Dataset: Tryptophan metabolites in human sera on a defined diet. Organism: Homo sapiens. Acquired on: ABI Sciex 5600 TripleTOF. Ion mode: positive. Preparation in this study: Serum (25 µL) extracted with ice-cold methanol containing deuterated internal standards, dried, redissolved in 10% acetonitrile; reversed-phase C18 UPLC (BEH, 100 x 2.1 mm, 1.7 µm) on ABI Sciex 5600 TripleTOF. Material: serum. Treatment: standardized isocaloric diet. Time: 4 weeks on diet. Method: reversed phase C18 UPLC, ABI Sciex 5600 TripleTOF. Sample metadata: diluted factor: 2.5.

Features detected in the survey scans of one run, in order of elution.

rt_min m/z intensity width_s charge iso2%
6.06 241.278 1.6e2 34 - -
6.06 371.145 1.3e2 18 - -
6.06 225.135 1.0e2 30 - -
6.06 185.134 1.0e2 21 - -
6.06 59.052 1.0e2 34 - -
6.06 221.104 9.9e1 18 - -
6.06 56.015 4.5e1 30 - -
6.06 81.943 4.2e1 37 - -
6.06 160.111 4.0e1 23 - -
6.10 179.125 3.2e2 14 - -
6.10 127.051 3.1e2 16 - -
6.10 161.112 2.3e2 9 - -
6.10 156.981 2.2e2 25 - -
6.10 154.102 2.2e2 14 - -
6.10 125.977 1.5e2 23 - -
6.10 93.077 1.5e2 18 - -
6.10 237.196 1.5e2 18 - -
6.10 132.015 1.4e2 16 - -
6.10 133.114 1.1e2 18 - -
6.10 104.079 9.9e1 46 - -
6.10 103.964 8.9e1 71 - -
6.10 191.953 8.1e1 14 - -
6.10 158.168 7.3e1 18 - -
6.10 85.035 5.4e1 18 - -
6.14 186.240 6.6e2 16 - -
6.14 169.103 6.0e2 9 - -
6.14 72.942 2.3e2 92 - -
6.14 211.117 8.5e1 23 - -
6.14 269.167 6.0e1 32 - -
6.21 85.001 7.0e1 92 - -
6.21 305.191 5.8e1 28 - -
6.25 114.981 4.3e2 69 - -
6.25 125.106 4.0e2 14 - -
6.25 159.978 3.9e2 30 - -
6.25 227.153 3.7e2 9 - -
6.25 225.069 3.7e2 18 - -
6.25 139.089 2.2e2 18 - -
6.25 177.069 8.3e1 14 - -
6.29 219.125 6.5e1 32 - -
6.33 141.971 7.3e2 18 - -
6.33 215.047 6.3e2 7 - -
6.33 115.974 6.3e2 67 - -
6.33 391.328 5.0e2 7 - -
6.33 190.952 4.9e2 9 - -
6.33 128.962 4.9e2 64 - -
6.33 100.964 4.9e2 21 - -
6.33 281.226 4.3e2 14 - -
6.33 114.101 4.1e2 14 - -
6.33 125.977 4.0e2 14 - -
6.33 279.154 3.4e2 11 - -
6.33 110.970 3.2e2 14 - -
6.33 110.070 3.2e2 9 - -
6.33 96.051 3.0e2 14 - -
6.33 90.514 2.9e2 9 - -
6.33 203.074 2.9e2 32 - -
6.33 125.071 2.8e2 18 - -
6.33 116.985 2.7e2 14 - -
6.33 135.057 2.4e2 14 - -
6.33 126.066 2.3e2 23 - -
6.33 191.959 2.1e2 14 - -
6.33 98.066 2.0e2 11 - -
6.33 143.122 1.8e2 14 - -
6.33 143.083 1.8e2 14 - -
6.33 99.051 1.5e2 34 - -
6.33 138.068 1.2e2 25 - -
6.37 239.114 5.9e2 18 - -
6.37 175.051 4.0e2 11 - -
6.37 377.258 2.7e2 14 - -
6.40 193.140 3.9e2 11 - -
6.40 300.179 3.8e2 18 - -
6.40 209.139 3.6e2 14 - -
6.40 160.090 3.0e2 7 - -
6.40 283.145 2.9e2 14 - -
6.40 142.977 2.3e2 16 - -
6.40 279.124 1.9e2 51 - -
6.40 223.154 1.2e2 9 - -
6.40 237.136 1.2e2 18 - -
6.40 116.080 7.6e1 87 - -
6.40 253.207 7.3e1 14 - -
6.40 156.118 7.3e1 28 - -
6.44 151.125 6.0e2 14 - -
6.44 179.124 5.6e2 14 1 -
6.44 215.150 5.2e2 11 - -
6.44 327.115 3.1e2 18 - -
6.44 161.111 1.6e2 18 - -
6.44 270.309 7.5e1 18 - -
6.44 392.336 6.6e1 14 - -
6.44 367.342 6.4e1 28 - -
6.44 239.262 5.4e1 16 - -
6.48 220.134 2.6e2 28 - -
6.48 220.204 1.9e2 32 - -
6.48 277.135 1.1e2 14 - -
6.48 141.082 8.9e1 28 - -
6.48 154.982 8.1e1 18 - -
6.48 172.007 8.0e1 28 - -
6.48 105.079 7.4e1 37 - -
6.52 211.152 5.7e2 21 - -
6.52 153.141 1.9e2 12 - -
6.52 135.129 1.4e2 16 - -
6.52 134.083 1.2e2 23 - -
6.52 172.117 9.1e1 28 - -
6.52 100.120 8.0e1 28 - -
6.52 68.998 6.6e1 92 - -
6.56 236.193 5.7e2 34 - -
6.56 153.105 3.8e2 12 - -
6.56 169.140 1.3e2 14 - -
6.56 124.052 1.0e2 7 - -
6.56 101.949 9.7e1 48 - -
6.56 131.963 8.2e1 11 - -
6.56 383.338 8.0e1 9 - -
6.56 341.199 7.5e1 23 - -
6.60 249.141 1.2e2 16 - -
6.60 79.005 6.5e1 37 - -
6.60 137.999 6.1e1 69 - -
6.60 163.125 5.3e1 14 - -
6.60 75.950 3.8e1 32 - -
6.63 149.073 1.1e2 23 - -
6.63 121.074 9.9e1 23 - -
6.63 153.069 9.1e1 21 - -
6.63 160.977 8.3e1 46 - -
6.67 225.136 1.5e2 25 - -
6.67 56.052 1.1e2 80 - -
6.67 253.170 7.9e1 23 - -
6.67 158.169 6.5e1 21 - -
6.71 109.110 5.9e2 9 - -
6.71 97.973 5.3e2 55 - -
6.71 167.123 4.4e2 14 - -
6.71 195.118 3.1e2 28 - -
6.71 130.061 3.0e2 46 - -
6.71 271.182 2.3e2 14 - -
6.71 215.044 2.3e2 14 - -
6.71 151.090 2.1e2 21 - -
6.71 165.072 2.1e2 9 - -
6.71 128.081 2.0e2 21 - -
6.71 193.104 2.0e2 9 - -
6.71 223.194 1.5e2 9 - -
6.71 136.125 1.4e2 69 - -
6.71 103.964 1.4e2 41 - -
6.71 177.072 1.4e2 14 - -
6.71 158.133 1.3e2 34 - -
6.71 113.070 1.3e2 21 - -
6.71 251.153 1.2e2 21 - -
6.71 181.949 1.1e2 9 - -
6.71 155.018 1.1e2 11 - -
6.71 125.974 1.1e2 18 - -
6.71 230.126 1.0e2 9 - -
6.71 132.974 9.1e1 41 - -
6.71 154.980 8.4e1 25 - -
6.71 185.004 6.1e1 18 - -
6.71 281.166 5.7e1 18 - -
6.75 137.073 4.3e2 18 - -
6.75 158.018 1.8e2 14 - -
6.75 207.121 1.8e2 21 - -
6.75 109.074 1.7e2 16 - -
6.75 135.092 1.5e2 18 - -
6.75 127.086 1.2e2 23 - -
6.75 163.091 9.8e1 67 - -
6.75 235.120 7.6e1 37 - -
6.75 83.055 7.4e1 30 - -
6.79 347.243 6.7e2 21 - -
6.79 352.352 6.4e2 32 - -
6.79 325.258 5.6e2 14 - -
6.79 183.118 4.9e2 12 - -
6.79 327.116 4.6e2 14 - -
6.79 181.101 2.9e2 11 - -
6.79 353.358 2.8e2 46 - -
6.79 421.291 2.0e2 16 - -
6.79 56.968 1.9e2 78 - -
6.79 186.166 1.8e2 14 - -
6.79 125.996 1.8e2 14 - -
6.79 135.957 1.7e2 16 - -
6.79 211.117 1.6e2 30 - -
6.79 351.345 1.6e2 12 - -
6.79 143.047 1.4e2 46 - -
6.79 132.015 1.2e2 30 - -
6.79 104.017 1.2e2 48 - -
6.79 265.130 1.1e2 11 - -
6.79 169.032 9.8e1 16 - -
6.79 115.097 9.3e1 48 - -
6.79 102.021 9.1e1 99 - -
6.79 138.110 8.9e1 14 - -
6.79 123.128 8.4e1 18 - -
6.79 95.056 8.3e1 30 - -
6.79 201.029 8.0e1 18 - -
6.79 144.007 5.7e1 18 - -
6.83 155.121 6.5e2 14 - -
6.83 82.019 5.9e1 64 - -
6.83 133.040 5.0e1 18 - -
6.86 139.125 4.4e2 14 - -
6.86 121.112 4.4e2 11 - -
6.86 149.107 4.3e2 23 - -
6.86 301.093 4.0e2 7 - -
6.86 137.109 3.2e2 11 - -
6.86 185.136 2.8e2 14 - -
6.86 348.249 2.7e2 18 - -
6.86 119.096 2.3e2 14 - -
6.86 223.118 1.7e2 34 - -
6.86 269.165 1.5e2 9 - -
6.86 177.107 1.3e2 18 - -
6.86 100.083 1.2e2 21 - -
6.86 101.971 1.2e2 53 - -
6.86 115.951 1.1e2 32 - -
6.86 108.053 6.6e1 85 - -
6.90 61.043 2.9e2 80 - -
6.90 245.165 2.7e2 23 - -
6.90 55.937 2.4e2 94 - -
6.90 249.137 2.0e2 32 - -
6.90 279.152 1.4e2 18 - -
6.90 85.947 6.8e1 62 - -
6.94 117.969 3.5e2 21 - -
6.94 383.340 1.4e2 16 - -
6.94 185.113 9.8e1 60 - -
6.98 157.100 1.2e2 16 - -
6.98 61.011 1.1e2 108 - -
6.98 275.156 1.1e2 14 - -
7.02 99.975 6.3e2 11 - -
7.02 236.965 5.9e2 14 - -
7.02 133.941 4.8e2 11 - -
7.02 199.115 4.4e2 23 - -
7.02 197.101 3.9e2 18 - -
7.02 153.105 3.4e2 14 - -
7.02 84.050 3.3e2 11 - -
7.02 107.959 3.2e2 11 - -
7.02 111.089 2.9e2 14 - -
7.02 171.095 2.7e2 9 - -
7.02 225.281 2.6e2 16 - -
7.02 187.079 2.4e2 32 - -
7.02 122.975 2.3e2 16 - -
7.02 161.026 2.0e2 14 - -
7.02 111.053 1.6e2 32 - -
7.02 132.077 1.6e2 25 - -
7.02 132.114 1.2e2 21 - -
7.02 91.513 1.2e2 14 - -
7.02 275.923 1.2e2 16 - -
7.02 118.948 1.1e2 18 - -
7.02 100.940 1.0e2 18 - -
7.02 131.129 8.0e1 25 - -
7.02 81.943 6.3e1 14 - -
7.06 98.969 4.9e2 71 - -
7.06 149.058 2.6e2 9 - -
7.06 86.065 1.3e2 18 - -
7.06 75.049 4.9e1 18 - -
7.09 195.932 7.0e2 11 1 -
7.09 267.148 4.8e2 9 - -
7.09 153.141 4.7e2 11 - -
7.09 178.142 2.0e2 11 - -
7.09 175.995 1.7e2 30 - -
7.09 98.991 1.6e2 18 - -
7.09 176.991 1.5e2 7 - -
7.09 268.134 1.4e2 23 - -
7.09 144.115 1.4e2 55 - -
7.09 102.099 1.2e2 90 - -
7.09 465.499 1.2e2 14 - -
7.09 135.129 1.0e2 51 - -
7.09 155.099 9.5e1 23 - -
7.09 218.951 8.0e1 16 - -
7.09 151.936 8.0e1 14 - -
7.09 111.125 8.0e1 41 - -
7.09 141.104 7.7e1 48 - -
7.09 168.123 7.0e1 16 - -
7.09 113.116 6.9e1 25 - -
7.09 175.132 5.8e1 28 - -
7.13 225.983 6.1e1 34 - -
7.13 239.263 5.8e1 28 - -
7.17 355.109 1.2e2 14 - -
7.17 184.903 9.4e1 41 - -
7.21 252.185 3.5e2 7 - -
7.21 213.135 2.2e2 28 - -
7.21 195.157 8.9e1 18 - -
7.21 191.955 7.5e1 21 - -
7.21 172.112 6.4e1 18 - -
7.21 148.109 4.1e1 25 - -
7.25 317.229 5.6e2 7 - -
7.25 126.975 5.3e2 83 - -
7.25 211.154 4.7e2 11 - -
7.25 134.072 3.7e2 11 - -
7.25 234.006 3.0e2 11 - -
7.25 229.166 2.9e2 34 - -
7.25 369.292 2.8e2 16 - -
7.25 371.357 2.1e2 18 - -
7.25 147.128 1.8e2 34 - -
7.25 133.063 1.7e2 7 - -
7.25 132.081 1.7e2 18 - -
7.25 270.310 1.6e2 18 - -
7.25 235.018 1.4e2 23 - -
7.25 90.953 1.4e2 55 - -
7.25 99.957 1.3e2 9 - -
7.25 170.134 1.3e2 9 - -
7.25 186.005 1.1e2 18 - -
7.25 279.189 1.1e2 21 - -
7.25 158.169 1.0e2 16 - -
7.25 221.177 9.1e1 32 - -
7.25 172.007 8.8e1 32 - -
7.25 251.191 7.0e1 18 - -
7.25 173.149 6.7e1 32 - -
7.25 111.974 5.4e1 14 - -
7.29 189.107 3.1e2 14 - -
7.29 191.126 2.3e2 11 - -
7.32 186.137 3.3e2 11 - -
7.32 302.177 1.3e2 28 - -
7.32 143.048 1.1e2 64 - -
7.32 141.084 9.5e1 14 - -
7.36 253.172 6.8e2 23 - -
7.40 269.167 3.4e2 9 - -
7.40 272.065 1.9e2 11 - -
7.40 125.072 9.9e1 34 - -
7.44 109.110 7.1e2 9 - -
7.44 111.089 5.9e2 12 - -
7.44 155.121 5.8e2 9 - -
7.44 139.019 5.1e2 18 - -
7.44 281.086 3.7e2 11 - -
7.44 55.057 3.1e2 11 - -
7.44 81.075 2.7e2 9 - -
7.44 93.077 2.6e2 9 - -
7.44 79.059 2.6e2 14 - -
7.44 351.195 1.1e2 51 - -
7.48 251.155 2.2e2 16 - -
7.48 413.321 1.7e2 11 - -
7.48 235.195 1.6e2 12 - -
7.48 279.192 1.3e2 28 - -
7.48 96.051 1.1e2 55 - -
7.48 121.074 9.2e1 21 - -
7.48 118.949 5.1e1 18 - -
7.52 277.134 7.1e2 11 - -
7.52 289.090 5.8e2 9 - -
7.52 179.124 3.4e2 14 - -
7.52 237.136 2.1e2 16 - -
7.52 113.044 6.6e1 30 - -
7.55 293.171 6.0e2 16 - -
7.55 435.310 5.0e2 12 1 -
7.55 236.964 4.0e2 11 - -
7.55 242.165 3.7e2 16 - -
7.55 225.136 2.3e2 30 - -
7.55 181.140 2.3e2 11 - -
7.55 268.183 2.1e2 16 - -
7.55 141.002 2.1e2 18 - -
7.55 109.073 1.1e2 30 - -
7.55 137.076 1.1e2 18 - -
7.55 127.085 9.7e1 14 - -
7.55 158.133 8.6e1 21 - -
7.55 153.069 8.0e1 18 - -
7.55 196.934 7.6e1 21 - -
7.55 196.154 7.6e1 21 - -
7.59 97.973 3.2e2 28 - -
7.59 151.125 2.2e2 21 - -
7.59 133.113 2.0e2 16 - -
7.59 205.144 1.2e2 16 - -
7.59 68.998 5.9e1 18 - -
7.59 98.069 5.0e1 28 - -
7.63 275.132 6.6e2 11 - -
7.63 123.127 6.0e2 11 - -
7.63 265.132 6.0e2 7 - -
7.63 219.199 5.9e2 11 - -
7.63 183.118 5.4e2 18 - -
7.63 187.080 3.9e2 11 - -
7.63 124.096 3.6e2 14 - -
7.63 151.091 3.3e2 16 - -
7.63 121.110 3.1e2 16 - -
7.63 101.948 2.8e2 11 - -
7.63 139.087 2.7e2 9 - -
7.63 325.201 2.0e2 18 - -
7.63 99.051 2.0e2 14 - -
7.63 309.166 1.9e2 14 - -
7.63 110.068 1.9e2 16 - -
7.63 147.130 1.6e2 11 - -
7.63 146.074 1.6e2 16 - -
7.63 101.972 1.6e2 11 - -
7.63 258.915 1.4e2 37 - -
7.63 158.096 1.1e2 18 - -
7.63 110.018 9.3e1 21 - -
7.67 141.104 6.1e2 14 - -
7.67 269.167 5.8e2 16 - -
7.67 81.075 3.9e2 9 - -
7.67 105.078 3.7e2 14 - -
7.67 241.168 3.3e2 18 - -
7.67 223.157 3.1e2 28 - -
7.67 79.060 2.0e2 9 - -
7.67 295.182 1.9e2 23 - -
7.67 160.112 1.0e2 14 - -
7.71 245.142 6.4e2 14 - -
7.71 272.067 3.6e2 16 - -
7.71 220.203 1.7e2 60 - -
7.71 182.104 1.5e2 16 - -
7.71 98.992 1.5e2 18 - -
7.71 113.115 1.2e2 18 - -
7.71 165.078 1.1e2 30 - -
7.71 129.982 7.8e1 21 - -
7.71 124.051 5.4e1 21 - -
7.75 53.847 9.3e1 129 - -
7.75 72.086 5.3e1 21 - -
7.78 183.097 2.4e2 18 - -
7.78 116.080 1.0e2 7 - -
7.78 134.085 6.9e1 14 - -
7.78 104.078 6.9e1 60 - -
7.78 177.073 6.0e1 28 - -
7.78 191.961 4.1e1 18 - -
7.82 367.218 8.9e1 23 - -
7.82 302.177 6.2e1 14 - -
7.86 361.263 7.4e2 18 - -
7.86 335.166 5.8e2 23 - -
